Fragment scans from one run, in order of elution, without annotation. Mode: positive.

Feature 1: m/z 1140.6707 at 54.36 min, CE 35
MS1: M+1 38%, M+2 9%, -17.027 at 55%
Tall (> 30 %): 1081.642 1082.638 1121.613 1122.617 | Short (≤ 10 %): 1010.591

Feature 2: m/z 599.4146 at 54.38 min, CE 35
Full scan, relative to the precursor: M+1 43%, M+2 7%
Tall (> 30 %): 507.388 581.394 221.127 | Medium (10–30 %): 391.404 563.435 419.382 203.070 247.267 299.209 313.251 489.339 209.197 249.236 207.107 | Short (≤ 10 %): 281.263 387.362 223.171 373.277 413.302 543.168 275.286 431.391

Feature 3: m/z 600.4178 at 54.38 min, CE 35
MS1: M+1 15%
Tall (> 30 %): 507.283 581.409 221.115 582.378 508.384 | Medium (10–30 %): 391.279 419.271 563.380 377.385 431.232 299.321 209.258 387.284 281.308 365.260 | Short (≤ 10 %): 373.325 223.251 287.290 364.248 441.341 313.265 181.160

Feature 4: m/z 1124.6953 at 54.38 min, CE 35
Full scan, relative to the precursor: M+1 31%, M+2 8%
Tall (> 30 %): 1066.668 1065.679 | Medium (10–30 %): 1106.701 1105.816 | Short (≤ 10 %): 1067.706 995.569 1038.756

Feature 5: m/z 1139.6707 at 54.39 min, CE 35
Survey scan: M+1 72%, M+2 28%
Tall (> 30 %): 1081.618 1121.585 | Short (≤ 10 %): 1082.652 1010.540

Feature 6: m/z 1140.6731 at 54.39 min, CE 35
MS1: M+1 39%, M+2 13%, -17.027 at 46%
Tall (> 30 %): 1081.599 1082.596 1121.562 1122.625 | Short (≤ 10 %): 1083.616 1011.690

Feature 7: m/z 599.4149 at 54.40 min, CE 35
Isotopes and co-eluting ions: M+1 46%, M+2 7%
Tall (> 30 %): 507.390 221.074 581.488 | Medium (10–30 %): 391.347 431.361 299.256 387.262 563.418 247.270 489.415 | Short (≤ 10 %): 223.127 377.339 419.371 441.452 543.432 281.169 233.238 365.229 207.207 273.258 313.240 181.175

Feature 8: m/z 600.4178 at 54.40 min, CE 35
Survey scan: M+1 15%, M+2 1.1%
Tall (> 30 %): 507.343 581.426 221.099 508.407 582.444 | Medium (10–30 %): 419.239 207.043 377.326 299.304 391.334 431.309 563.491 247.194 223.144 441.271 | Short (≤ 10 %): 281.216 287.221 365.267 543.418 209.130 387.418 222.213

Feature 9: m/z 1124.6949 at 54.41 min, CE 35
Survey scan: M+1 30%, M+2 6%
Tall (> 30 %): 1066.716 1065.790 | Medium (10–30 %): 1106.702 1105.856 | Short (≤ 10 %): 1067.735 995.627 1038.695 1096.739

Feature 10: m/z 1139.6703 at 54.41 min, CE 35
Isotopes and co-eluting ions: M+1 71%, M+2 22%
Tall (> 30 %): 1081.552 1121.576 | Short (≤ 10 %): 1082.672 1010.564

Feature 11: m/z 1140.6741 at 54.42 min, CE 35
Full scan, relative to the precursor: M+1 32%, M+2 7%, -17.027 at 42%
Tall (> 30 %): 1081.635 1082.637 1121.659 1122.649 | Short (≤ 10 %): 1010.550 1011.591

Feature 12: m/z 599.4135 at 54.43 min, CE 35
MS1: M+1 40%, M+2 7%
Tall (> 30 %): 507.399 221.224 581.414 | Medium (10–30 %): 391.394 563.413 299.322 431.273 233.186 | Short (≤ 10 %): 209.150 313.200 223.238 387.401 281.232 441.413 377.196 419.440 365.336 493.053 273.334 203.151 195.154 413.373

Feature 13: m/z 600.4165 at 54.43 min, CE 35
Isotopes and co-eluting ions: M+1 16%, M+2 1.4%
Tall (> 30 %): 507.319 581.399 221.112 508.308 | Medium (10–30 %): 582.389 391.322 419.378 299.307 563.402 | Short (≤ 10 %): 203.121 431.435 365.292 377.255 251.273 281.259 441.318 247.256 387.304 223.156 233.177 207.259 543.423

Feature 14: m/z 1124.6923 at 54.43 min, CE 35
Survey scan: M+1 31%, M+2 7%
Tall (> 30 %): 1066.644 1065.687 | Medium (10–30 %): 1106.639 1105.632 | Short (≤ 10 %): 995.599 994.557 1067.689 1096.708

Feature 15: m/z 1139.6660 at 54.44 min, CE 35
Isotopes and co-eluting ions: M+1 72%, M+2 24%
Tall (> 30 %): 1081.601 1121.637 | Short (≤ 10 %): 1082.711 1010.561

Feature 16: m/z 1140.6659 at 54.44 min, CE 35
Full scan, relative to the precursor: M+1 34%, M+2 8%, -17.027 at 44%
Tall (> 30 %): 1081.653 1082.649 1121.659 1122.640 | Short (≤ 10 %): 1010.546

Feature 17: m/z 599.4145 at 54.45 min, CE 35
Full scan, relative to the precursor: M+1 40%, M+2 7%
Tall (> 30 %): 507.286 221.090 581.379 | Medium (10–30 %): 391.215 563.441 | Short (≤ 10 %): 223.252 299.242 441.338 431.351 365.328 207.247 261.061 281.243 419.304 543.405 287.299 209.198 235.176 203.144 364.295 377.385 387.361

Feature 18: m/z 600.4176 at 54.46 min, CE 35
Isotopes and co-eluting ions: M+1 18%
Tall (> 30 %): 507.325 581.391 221.095 508.322 | Medium (10–30 %): 582.500 391.185 299.244 431.311 209.203 | Short (≤ 10 %): 419.338 377.180 234.966 441.229 281.206 364.264 287.322 563.399 222.235 387.306 543.350 275.306 247.175

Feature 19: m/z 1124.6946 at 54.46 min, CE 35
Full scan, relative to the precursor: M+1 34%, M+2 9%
Tall (> 30 %): 1066.648 1065.713 | Medium (10–30 %): 1106.682 | Short (≤ 10 %): 995.680 1105.619 1067.653 1096.677

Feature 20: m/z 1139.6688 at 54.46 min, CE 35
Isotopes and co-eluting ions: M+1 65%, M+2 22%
Tall (> 30 %): 1081.581 1121.635 | Short (≤ 10 %): 1082.633 1010.564

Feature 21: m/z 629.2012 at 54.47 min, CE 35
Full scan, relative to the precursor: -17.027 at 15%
Tall (> 30 %): 610.896 597.306 583.465 598.384 | Medium (10–30 %): 601.489 611.640 536.306 612.715 415.308 271.034 588.466 341.148 414.495 501.422 569.349 599.074 537.420 477.357 265.038 398.923 221.152 547.523

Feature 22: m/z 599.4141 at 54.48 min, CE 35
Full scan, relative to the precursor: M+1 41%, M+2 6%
Tall (> 30 %): 507.367 581.490 221.147 | Short (≤ 10 %): 391.425 563.405 299.209 281.202 431.340 365.180 419.317 441.303 377.323 203.153 222.978 247.154 359.288 207.251 493.341 249.099 181.085 543.438 273.269

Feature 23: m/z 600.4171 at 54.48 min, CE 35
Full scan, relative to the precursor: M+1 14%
Tall (> 30 %): 507.334 581.391 221.116 | Medium (10–30 %): 508.439 582.468 441.315 | Short (≤ 10 %): 377.347 419.278 563.367 299.308 391.244 431.242 209.182 197.219 387.261 365.341 364.308 222.248 543.403 247.159 359.320 373.364

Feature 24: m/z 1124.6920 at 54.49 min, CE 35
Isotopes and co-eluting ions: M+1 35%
Tall (> 30 %): 1066.658 1065.730 | Medium (10–30 %): 1106.672 1105.698 | Short (≤ 10 %): 995.591 1067.773 1038.697 994.600 1096.685

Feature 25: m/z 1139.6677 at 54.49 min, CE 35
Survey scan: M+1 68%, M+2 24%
Tall (> 30 %): 1081.619 1121.633 | Short (≤ 10 %): 1082.726 1010.505

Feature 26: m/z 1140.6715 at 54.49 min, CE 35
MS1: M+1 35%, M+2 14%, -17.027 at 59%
Tall (> 30 %): 1081.609 1082.643 1121.577 | Medium (10–30 %): 1122.622 | Short (≤ 10 %): 1010.578

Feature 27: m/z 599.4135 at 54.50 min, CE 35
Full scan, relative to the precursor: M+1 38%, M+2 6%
Tall (> 30 %): 507.422 581.509 221.112 | Medium (10–30 %): 391.422 | Short (≤ 10 %): 281.305 441.335 299.290 563.498 377.203 365.308 415.389 364.331 233.190 401.385 431.421 237.137 419.512 543.366 223.248 247.256 251.229 259.208

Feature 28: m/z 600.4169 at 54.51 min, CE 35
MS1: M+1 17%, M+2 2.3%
Tall (> 30 %): 507.326 581.380 508.372 221.134 | Medium (10–30 %): 582.370 | Short (≤ 10 %): 563.385 441.445 391.453 377.232 299.193 281.220 431.304 209.210 233.231 207.224 419.413 365.364 543.380 287.304 364.340 247.242 373.292

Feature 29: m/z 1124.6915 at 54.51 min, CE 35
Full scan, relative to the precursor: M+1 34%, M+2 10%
Tall (> 30 %): 1066.630 1065.649 | Medium (10–30 %): 1106.659 1105.619 | Short (≤ 10 %): 995.633 1067.608 994.736

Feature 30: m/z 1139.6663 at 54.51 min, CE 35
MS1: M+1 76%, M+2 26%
Tall (> 30 %): 1081.587 1121.607 | Short (≤ 10 %): 1082.725 1010.584

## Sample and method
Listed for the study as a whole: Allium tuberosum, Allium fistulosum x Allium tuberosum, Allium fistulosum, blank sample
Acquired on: LTQ-FT (Thermo Fisher Scientific)
Run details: tissue: leaf; cultivar: Kinumidori; organism: Allium tuberosum
Dataset: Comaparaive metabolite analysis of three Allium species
